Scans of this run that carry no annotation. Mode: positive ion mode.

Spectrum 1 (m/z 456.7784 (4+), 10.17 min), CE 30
133.0859	100
177.1122	56
199.1253	21
155.0991	19
221.1387	19
146.0938	16
283.1754	8
168.1068	7
134.0892	6
131.0702	6

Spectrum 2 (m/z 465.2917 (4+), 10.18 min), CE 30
133.0859	100
177.1122	67
221.1388	39
199.1252	24
243.1517	16
155.0993	14
193.0494	12
131.0702	10
146.0938	9
265.1645	9

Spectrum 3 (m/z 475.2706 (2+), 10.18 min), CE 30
193.0495	100
237.0757	70
89.0597	62
133.0858	40
149.0234	29
177.1120	14
87.0441	11
194.0529	9
73.0288	9
696.4387	9

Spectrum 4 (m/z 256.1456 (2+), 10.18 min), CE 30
85.0285	100
162.1124	44
60.0813	32
167.6043	30
88.0394	30
95.0855	24
174.6122	21
144.1019	19
147.5885	18
67.0548	18

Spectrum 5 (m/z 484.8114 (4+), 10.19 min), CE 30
177.1121	100
221.1385	67
199.1252	42
243.1515	29
155.0991	26
265.1646	21
251.6644	21
229.6521	20
146.0938	15
476.5488	15

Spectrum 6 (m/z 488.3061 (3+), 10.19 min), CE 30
133.0858	100
177.1121	50
221.1384	27
199.1251	19
102.0675	17
467.6232	15
193.0495	15
205.1072	14
467.9578	12
124.0806	12

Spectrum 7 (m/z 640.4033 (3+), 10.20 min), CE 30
133.0859	100
177.1122	56
634.7292	34
221.1387	27
635.0637	25
640.4044	21
251.6647	15
199.1253	15
229.6519	14
635.3980	14

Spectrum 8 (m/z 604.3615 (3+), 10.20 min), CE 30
133.0859	100
177.1122	54
221.1387	26
199.1253	19
243.1517	13
131.0702	13
155.0993	12
146.0938	9
175.0967	8
265.1647	8

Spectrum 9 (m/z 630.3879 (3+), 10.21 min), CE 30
133.0859	100
177.1122	50
630.3896	29
221.1387	26
618.7098	23
619.0435	20
199.1253	15
131.0702	12
624.7141	11
175.0966	11

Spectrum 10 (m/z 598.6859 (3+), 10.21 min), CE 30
133.0859	100
177.1121	62
221.1386	33
199.1253	26
124.0806	19
146.0938	14
131.0703	13
155.0991	13
243.1516	13
168.1069	10

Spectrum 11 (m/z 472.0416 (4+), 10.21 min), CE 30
133.0859	100
177.1122	60
221.1386	32
199.1252	26
155.0990	19
146.0938	14
243.1516	13
265.1648	9
164.1043	8
283.1757	8

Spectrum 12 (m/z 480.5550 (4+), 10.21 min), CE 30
133.0859	100
177.1122	64
221.1386	36
199.1253	25
243.1518	18
155.0992	15
265.1648	14
146.0938	11
229.6521	11
251.6647	9

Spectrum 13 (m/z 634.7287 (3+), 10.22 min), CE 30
133.0859	100
177.1122	56
221.1385	38
199.1253	20
243.1517	18
229.6519	17
251.6647	17
155.0991	12
265.1648	11
273.6783	11

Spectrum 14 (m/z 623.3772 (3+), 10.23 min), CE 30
133.0859	100
177.1121	71
221.1386	35
199.1253	35
155.0992	21
243.1516	12
146.0938	12
168.1071	8
131.0701	8
164.1042	8

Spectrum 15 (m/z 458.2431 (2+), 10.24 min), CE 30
237.0758	100
89.0598	89
133.0858	52
193.0495	49
87.0442	28
149.0234	27
177.1121	23
73.0289	21
103.0389	16
110.0362	15

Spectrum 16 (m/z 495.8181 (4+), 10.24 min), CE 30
177.1122	100
221.1387	59
199.1253	37
243.1518	31
193.0497	23
237.0758	23
155.0990	23
265.1646	20
229.6520	19
146.0939	16

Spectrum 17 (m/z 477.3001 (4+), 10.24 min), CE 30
133.0859	100
177.1122	65
221.1386	26
199.1253	22
155.0991	15
146.0939	12
243.1518	10
265.1647	9
175.0965	8
134.0893	8

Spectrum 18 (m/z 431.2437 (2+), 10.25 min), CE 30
110.0362	100
89.0598	59
133.0859	28
281.1024	25
193.0496	24
325.1283	22
414.2181	21
295.1466	20
273.1331	18
369.1543	18

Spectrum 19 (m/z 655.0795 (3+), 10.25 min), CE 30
177.1122	100
649.7396	62
221.1387	55
649.4049	45
655.0801	36
199.1254	29
251.6647	28
650.0739	27
243.1517	25
155.0991	24

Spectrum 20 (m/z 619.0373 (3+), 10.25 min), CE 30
133.0859	100
177.1122	56
221.1387	32
199.1253	24
243.1516	16
131.0704	13
155.0990	12
146.0939	11
265.1650	9
175.0966	8

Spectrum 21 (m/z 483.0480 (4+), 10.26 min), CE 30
133.0858	100
177.1120	66
221.1385	38
199.1251	32
155.0989	18
243.1513	15
146.0937	13
237.0759	12
193.0493	11
265.1648	11

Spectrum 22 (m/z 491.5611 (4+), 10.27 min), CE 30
177.1121	100
221.1384	64
199.1252	40
243.1514	30
155.0990	22
265.1646	21
146.0937	17
229.6519	16
251.6643	14
270.8400	12

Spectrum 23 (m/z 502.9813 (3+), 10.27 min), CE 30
133.0858	100
177.1121	50
221.1385	25
199.1251	17
243.1512	11
205.1070	11
229.6518	11
482.2996	10
155.0990	10
124.0805	9

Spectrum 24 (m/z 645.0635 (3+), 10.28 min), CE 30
133.0858	100
177.1121	53
221.1386	22
639.7220	21
645.0645	21
199.1252	15
633.7177	13
251.6643	13
639.3887	12
229.6519	12

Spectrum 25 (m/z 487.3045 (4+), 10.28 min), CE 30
177.1120	100
221.1385	61
199.1252	40
243.1514	29
155.0990	25
265.1645	17
146.0937	16
229.6521	14
221.6402	13
283.1747	12

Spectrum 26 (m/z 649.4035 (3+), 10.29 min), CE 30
177.1121	100
221.1387	74
199.1254	35
229.6519	32
251.6649	30
243.1519	29
273.6777	21
207.6387	21
265.1649	17
155.0992	17

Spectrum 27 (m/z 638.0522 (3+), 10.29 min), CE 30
133.0859	100
177.1123	65
221.1386	33
199.1253	28
155.0992	17
146.0938	13
243.1513	12
265.1652	8
164.1046	8
175.0969	8

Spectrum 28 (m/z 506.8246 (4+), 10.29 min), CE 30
177.1122	100
221.1387	59
199.1254	39
243.1516	28
229.6519	22
251.6647	22
155.0992	20
265.1649	18
146.0939	16
273.6779	14

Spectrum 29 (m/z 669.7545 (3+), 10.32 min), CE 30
177.1122	100
664.0800	68
669.7560	67
664.4141	56
221.1387	56
229.6519	30
199.1252	30
251.6648	29
664.7485	27
243.1516	25

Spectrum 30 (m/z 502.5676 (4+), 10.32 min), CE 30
177.1122	100
221.1385	61
199.1253	35
243.1516	33
155.0991	23
265.1647	22
201.0465	19
251.6649	18
229.6521	17
378.1008	16

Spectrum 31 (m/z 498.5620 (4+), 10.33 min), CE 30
177.1121	100
237.0759	70
221.1385	59
199.1253	41
193.0495	32
238.0792	30
243.1516	28
155.0990	28
146.0937	18
265.1645	16

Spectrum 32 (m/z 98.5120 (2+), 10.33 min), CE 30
81.0702	100
67.8832	57
79.0547	25
57.9354	25
72.9376	21
113.9638	21
55.0549	19
87.0041	14
98.5117	12
71.0498	11

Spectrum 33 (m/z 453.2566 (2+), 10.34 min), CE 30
110.0362	100
89.0598	63
133.0858	29
281.1020	24
193.0495	23
325.1283	21
436.2307	19
369.1548	16
317.1600	16
295.1466	16

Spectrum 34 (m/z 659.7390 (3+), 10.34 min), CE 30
177.1121	100
659.7396	74
221.1384	47
654.0650	46
654.3984	34
199.1253	27
229.6516	22
251.6645	20
654.7320	19
243.1518	19

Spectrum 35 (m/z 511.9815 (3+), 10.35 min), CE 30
133.0858	100
177.1120	55
193.0494	40
221.1383	33
237.0758	30
199.1249	17
243.1513	14
238.0792	13
194.0528	12
205.1072	11

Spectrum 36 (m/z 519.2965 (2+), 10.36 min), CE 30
193.0495	100
89.0598	99
237.0758	78
133.0858	57
149.0234	29
73.0289	26
177.1121	21
87.0442	19
110.0362	11
221.1383	10

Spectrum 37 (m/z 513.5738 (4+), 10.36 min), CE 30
177.1121	100
221.1386	62
199.1252	42
243.1517	30
155.0990	25
229.6519	20
265.1645	20
251.6646	18
146.0937	16
273.6778	14

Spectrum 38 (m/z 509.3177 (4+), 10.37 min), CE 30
177.1121	100
221.1386	62
199.1253	41
237.0759	30
243.1515	26
155.0990	23
193.0495	21
146.0937	19
265.1645	18
229.6520	14

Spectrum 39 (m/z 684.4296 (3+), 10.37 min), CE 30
177.1122	100
678.7563	88
684.4313	84
679.0900	75
221.1387	57
679.4231	38
251.6647	35
229.6519	30
199.1254	30
273.6779	28

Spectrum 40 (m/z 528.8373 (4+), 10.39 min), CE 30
177.1120	100
221.1384	64
199.1252	35
243.1515	28
229.6517	24
251.6645	23
155.0989	22
520.5748	20
520.3250	20
146.0936	18

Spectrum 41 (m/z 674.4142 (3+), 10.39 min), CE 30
177.1120	100
674.4155	81
668.7398	57
221.1386	47
669.0756	35
229.6518	25
199.1252	24
251.6647	22
669.4073	20
155.0990	18

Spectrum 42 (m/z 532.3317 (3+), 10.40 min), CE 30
133.0858	100
177.1120	50
221.1385	26
199.1250	15
193.0494	14
205.1070	14
124.0807	11
237.0758	11
511.6495	11
517.6601	11

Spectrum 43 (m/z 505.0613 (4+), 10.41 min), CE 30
177.1122	100
221.1387	49
237.0760	42
193.0496	40
199.1255	39
155.0991	29
243.1519	22
146.0939	19
238.0793	18
175.0964	18

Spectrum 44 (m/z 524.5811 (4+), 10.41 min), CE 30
177.1122	100
221.1387	58
199.1254	35
243.1516	25
155.0991	21
265.1646	20
251.6649	18
237.0758	17
229.6520	17
193.0497	16

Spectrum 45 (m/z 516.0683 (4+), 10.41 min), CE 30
177.1122	100
221.1386	58
199.1252	45
155.0991	27
243.1516	22
146.0938	19
265.1648	16
168.1068	12
283.1755	10
164.1044	9

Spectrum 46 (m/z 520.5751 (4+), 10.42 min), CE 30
177.1121	100
221.1385	62
199.1252	43
243.1516	28
237.0759	27
155.0990	21
265.1645	18
146.0937	17
229.6518	15
193.0496	14

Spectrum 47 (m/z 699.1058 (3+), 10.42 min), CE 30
177.1121	100
693.7652	74
699.1058	64
693.4307	51
221.1385	50
694.0986	31
229.6519	29
251.6645	28
199.1253	24
273.6777	23

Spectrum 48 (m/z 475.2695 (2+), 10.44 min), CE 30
110.0362	100
89.0597	73
133.0858	38
281.1017	26
193.0494	23
325.1283	21
369.1540	16
458.2447	15
237.0758	14
317.1598	12

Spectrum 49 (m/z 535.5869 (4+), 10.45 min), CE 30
177.1120	100
221.1384	69
199.1251	41
243.1514	32
155.0990	23
229.6517	21
265.1645	19
251.6645	16
207.6385	13
273.6780	12

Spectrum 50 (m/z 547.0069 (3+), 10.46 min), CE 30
133.0858	100
177.1120	47
221.1384	27
199.1252	16
243.1513	13
229.6517	13
205.1070	12
124.0805	12
251.6645	11
243.6503	10

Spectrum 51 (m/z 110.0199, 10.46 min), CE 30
67.9058	100
97.4271	38
65.3911	12

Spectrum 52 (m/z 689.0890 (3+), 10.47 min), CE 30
689.0908	100
177.1121	83
683.7495	55
683.4166	50
221.1386	39
684.0834	27
199.1253	21
229.6522	19
146.0939	18
147.0654	17

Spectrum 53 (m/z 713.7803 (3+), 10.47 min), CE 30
177.1122	100
713.7815	81
708.4400	77
221.1386	50
708.1064	48
708.7753	40
251.6646	27
199.1252	27
229.6520	25
273.6784	20

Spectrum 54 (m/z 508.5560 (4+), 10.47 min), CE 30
177.1122	100
221.1385	48
237.0760	38
193.0496	34
199.1253	32
146.0938	23
243.1514	20
155.0992	18
175.0965	16
168.1068	16

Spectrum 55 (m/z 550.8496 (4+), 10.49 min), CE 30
177.1121	100
221.1386	59
199.1253	38
243.1519	27
155.0990	24
229.6519	23
251.6649	22
542.5884	21
265.1649	20
542.3378	18

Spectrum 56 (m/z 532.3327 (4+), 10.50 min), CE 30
177.1122	100
237.0760	69
221.1387	54
199.1253	38
281.1022	31
193.0496	29
243.1517	22
155.0991	21
229.6519	16
251.6649	16

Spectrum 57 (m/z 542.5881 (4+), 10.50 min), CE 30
177.1122	100
221.1386	62
199.1254	36
243.1516	28
237.0760	26
155.0992	23
265.1650	17
229.6521	17
251.6651	15
175.0966	13

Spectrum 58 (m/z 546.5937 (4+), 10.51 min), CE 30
177.1121	100
221.1386	65
193.0496	41
237.0759	38
199.1253	35
243.1516	29
155.0990	22
229.6520	19
251.6645	19
265.1647	18

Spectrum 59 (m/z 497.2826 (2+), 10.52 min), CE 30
110.0361	100
89.0597	77
133.0858	42
281.1018	25
193.0494	22
325.1282	18
87.0441	15
88.0231	14
369.1540	14
177.1120	14

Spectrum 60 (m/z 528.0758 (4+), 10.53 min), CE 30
177.1120	100
221.1385	49
199.1251	40
237.0759	36
243.1513	32
155.0989	21
146.0936	19
229.6518	18
251.6649	18
265.1641	17

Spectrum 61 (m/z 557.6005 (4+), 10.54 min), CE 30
177.1122	100
221.1386	64
199.1254	43
243.1516	27
155.0991	21
229.6521	20
251.6649	18
273.6780	17
265.1645	17
207.6384	12

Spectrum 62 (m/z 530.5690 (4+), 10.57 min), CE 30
177.1122	100
221.1386	50
199.1253	31
237.0761	29
155.0991	27
146.0937	20
168.1071	18
193.0499	17
265.1641	16
175.0967	16

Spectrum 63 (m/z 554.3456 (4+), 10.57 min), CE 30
237.0760	100
177.1122	84
221.1386	47
193.0496	38
199.1253	28
281.1023	22
243.1517	20
229.6520	19
155.0990	17
872.5439	14

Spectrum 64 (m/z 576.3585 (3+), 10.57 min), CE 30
133.0859	100
177.1122	46
193.0496	33
221.1386	25
237.0760	24
205.1073	14
199.1252	13
229.6520	13
251.6649	12
576.3582	12

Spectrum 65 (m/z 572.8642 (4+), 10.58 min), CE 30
177.1120	100
221.1385	64
199.1251	34
243.1515	29
251.6646	25
229.6519	23
568.8586	22
265.1647	20
564.6013	19
569.1096	18

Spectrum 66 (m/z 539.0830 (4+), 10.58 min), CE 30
237.0758	100
177.1120	90
193.0494	59
221.1384	44
199.1254	28
149.0234	21
155.0988	16
175.0965	15
243.1510	15
251.6651	14

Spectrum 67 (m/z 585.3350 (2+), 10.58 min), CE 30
193.0494	100
237.0757	78
89.0597	64
133.0858	41
149.0233	24
110.0362	16
177.1121	15
87.0441	14
576.8218	10
194.0529	8

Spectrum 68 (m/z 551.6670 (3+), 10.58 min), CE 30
133.0858	100
177.1121	49
221.1386	24
131.0701	14
199.1251	14
124.0807	13
243.1515	10
175.0964	9
551.6686	9
229.6516	9

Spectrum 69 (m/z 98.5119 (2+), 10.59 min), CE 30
81.0701	100
67.8250	67
87.0043	24
113.9637	22
55.0549	19
79.0545	19
131.9738	17
57.9355	15
70.0656	11
115.9641	8

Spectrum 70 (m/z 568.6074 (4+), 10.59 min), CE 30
177.1122	100
237.0759	62
221.1387	62
193.0496	47
199.1254	40
243.1516	26
265.1648	21
251.6651	20
229.6519	19
273.6781	15

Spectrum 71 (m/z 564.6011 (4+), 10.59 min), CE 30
177.1122	100
221.1387	68
199.1254	46
243.1517	34
265.1647	22
155.0991	21
229.6521	18
251.6647	18
237.0758	13
175.0967	12

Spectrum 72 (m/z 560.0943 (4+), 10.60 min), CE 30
177.1122	100
221.1386	59
199.1254	42
243.1517	26
155.0991	23
265.1646	18
168.1069	13
283.1755	12
221.6406	10
175.0964	9

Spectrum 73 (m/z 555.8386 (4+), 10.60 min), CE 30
177.1121	100
221.1385	51
199.1252	42
155.0990	28
243.1516	17
168.1068	14
283.1753	13
175.0964	12
265.1647	11
164.1042	11

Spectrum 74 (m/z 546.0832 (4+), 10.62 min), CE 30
177.1121	100
221.1385	58
199.1254	35
237.0759	34
243.1516	25
193.0494	25
281.1021	23
325.1286	22
155.0989	22
175.0966	20

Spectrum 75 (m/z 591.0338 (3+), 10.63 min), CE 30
133.0858	100
177.1121	51
221.1385	27
591.0349	20
576.0272	15
199.1251	15
585.3593	15
343.1652	14
205.1072	14
229.6517	14

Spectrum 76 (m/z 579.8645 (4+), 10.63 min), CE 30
177.1121	100
221.1385	66
199.1252	39
243.1516	30
229.6518	21
265.1646	20
251.6646	19
273.6777	15
207.6388	13
283.1749	13

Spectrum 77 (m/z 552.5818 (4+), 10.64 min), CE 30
177.1121	100
221.1385	58
199.1252	42
243.1516	29
155.0990	29
237.0758	22
193.0496	18
265.1648	18
168.1070	16
175.0965	15

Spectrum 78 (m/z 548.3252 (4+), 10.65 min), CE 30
177.1122	100
237.0759	48
221.1386	47
193.0497	38
281.1023	37
295.0817	35
199.1252	31
155.0991	26
251.0551	17
175.0966	17

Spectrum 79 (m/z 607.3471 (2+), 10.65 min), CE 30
193.0496	100
237.0759	75
89.0598	58
133.0859	36
149.0234	23
110.0363	15
177.1122	13
87.0442	12
598.8356	12
607.3508	11

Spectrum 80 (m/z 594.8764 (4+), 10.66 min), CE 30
177.1122	100
221.1386	62
590.8721	42
199.1253	34
586.6156	26
590.6213	24
243.1519	22
591.1226	22
229.6521	22
251.6649	20

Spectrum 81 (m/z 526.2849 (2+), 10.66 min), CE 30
110.0362	100
89.0598	54
133.0859	33
103.0389	28
87.0442	25
193.0495	24
281.1022	17
88.0232	14
325.1282	13
149.0236	11

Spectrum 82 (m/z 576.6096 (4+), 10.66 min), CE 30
177.1122	100
221.1386	57
237.0762	48
281.1023	38
199.1253	29
193.0495	23
243.1517	22
572.3546	20
572.1030	19
251.6648	18

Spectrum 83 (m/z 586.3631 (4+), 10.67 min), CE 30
177.1121	100
221.1385	70
199.1251	42
243.1517	35
237.0758	29
265.1645	21
281.1025	19
251.6650	18
229.6519	18
193.0494	17

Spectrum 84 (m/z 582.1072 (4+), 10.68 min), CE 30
177.1121	100
221.1386	70
199.1252	52
243.1514	30
265.1645	23
221.6403	14
283.1751	13
168.1068	12
229.6521	11
243.6529	10

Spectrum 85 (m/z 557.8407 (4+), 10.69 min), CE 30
177.1122	100
221.1387	42
199.1255	28
175.0966	22
258.6541	18
155.0989	18
235.1182	18
236.6415	17
243.1516	16
191.0912	16

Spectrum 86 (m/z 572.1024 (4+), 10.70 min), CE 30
177.1122	100
221.1386	51
199.1254	37
243.1514	20
229.6522	19
265.1644	17
175.0968	15
258.6540	15
273.6781	14
251.6646	13

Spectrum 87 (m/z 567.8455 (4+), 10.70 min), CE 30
177.1120	100
221.1385	60
199.1252	45
237.0759	30
325.1284	30
243.1516	21
175.0961	21
265.1643	18
193.0494	17
281.1017	16

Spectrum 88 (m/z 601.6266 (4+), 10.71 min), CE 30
177.1122	100
221.1387	59
299.1396	38
199.1253	33
243.1517	28
229.6520	25
265.1648	21
251.6651	19
207.6390	15
273.6781	14

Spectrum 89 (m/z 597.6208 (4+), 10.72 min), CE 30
177.1122	100
221.1387	62
199.1254	39
243.1517	32
237.0759	25
265.1646	21
251.6646	20
229.6517	20
193.0498	15
207.6387	14

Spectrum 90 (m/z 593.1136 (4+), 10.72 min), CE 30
177.1122	100
221.1387	69
199.1253	45
237.0759	34
243.1517	30
193.0497	24
265.1649	19
168.1069	15
283.1755	12
229.6518	12

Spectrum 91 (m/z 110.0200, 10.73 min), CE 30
67.7593	100
67.7634	76
97.4277	59
97.4210	38
98.6153	19
57.6656	17

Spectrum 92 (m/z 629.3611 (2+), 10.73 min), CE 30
237.0758	100
193.0496	81
89.0598	55
133.0858	40
149.0234	22
110.0363	20
629.3625	14
620.8483	14
177.1121	13
87.0442	12

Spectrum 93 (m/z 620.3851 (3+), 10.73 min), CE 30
133.0858	100
237.0758	81
193.0495	58
177.1121	52
221.1385	24
620.3865	18
149.0234	16
615.0439	13
205.1071	12
199.1252	12

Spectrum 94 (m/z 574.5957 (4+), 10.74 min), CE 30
177.1121	100
237.0758	58
221.1386	50
199.1254	35
193.0494	23
243.1515	21
175.0965	19
265.1652	16
221.6396	11
206.1151	10

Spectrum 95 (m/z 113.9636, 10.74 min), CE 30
67.7769	100
67.7810	88
97.4217	51
97.4282	45
59.7856	18

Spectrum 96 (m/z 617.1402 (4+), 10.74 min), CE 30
177.1120	100
221.1384	59
612.8851	53
199.1250	34
613.1356	31
612.6340	27
251.6645	24
608.6280	23
229.6518	23
273.6776	21

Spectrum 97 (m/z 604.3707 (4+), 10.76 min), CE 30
177.1121	100
221.1384	57
199.1252	46
243.1515	28
265.1644	22
175.0964	12
283.1751	12
221.6402	11
168.1067	10
229.6519	10

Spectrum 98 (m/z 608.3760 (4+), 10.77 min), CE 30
180.1018	100
303.1705	73
177.1121	52
484.2441	41
221.1385	32
199.1252	19
325.1282	17
237.0759	15
243.1515	14
193.0496	13

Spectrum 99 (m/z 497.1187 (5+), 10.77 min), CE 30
177.1120	100
221.1388	43
199.1254	35
243.1515	23
229.6515	13
270.8394	11
251.6637	11
265.1641	10
285.5137	10
327.2009	9

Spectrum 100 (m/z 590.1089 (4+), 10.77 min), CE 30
177.1121	100
221.1386	51
199.1252	33
325.1287	26
243.1512	23
193.0495	19
237.0757	18
265.1650	17
175.0965	15
168.1069	15

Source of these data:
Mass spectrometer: Thermo Scientific Q Exactive Plus
Accession: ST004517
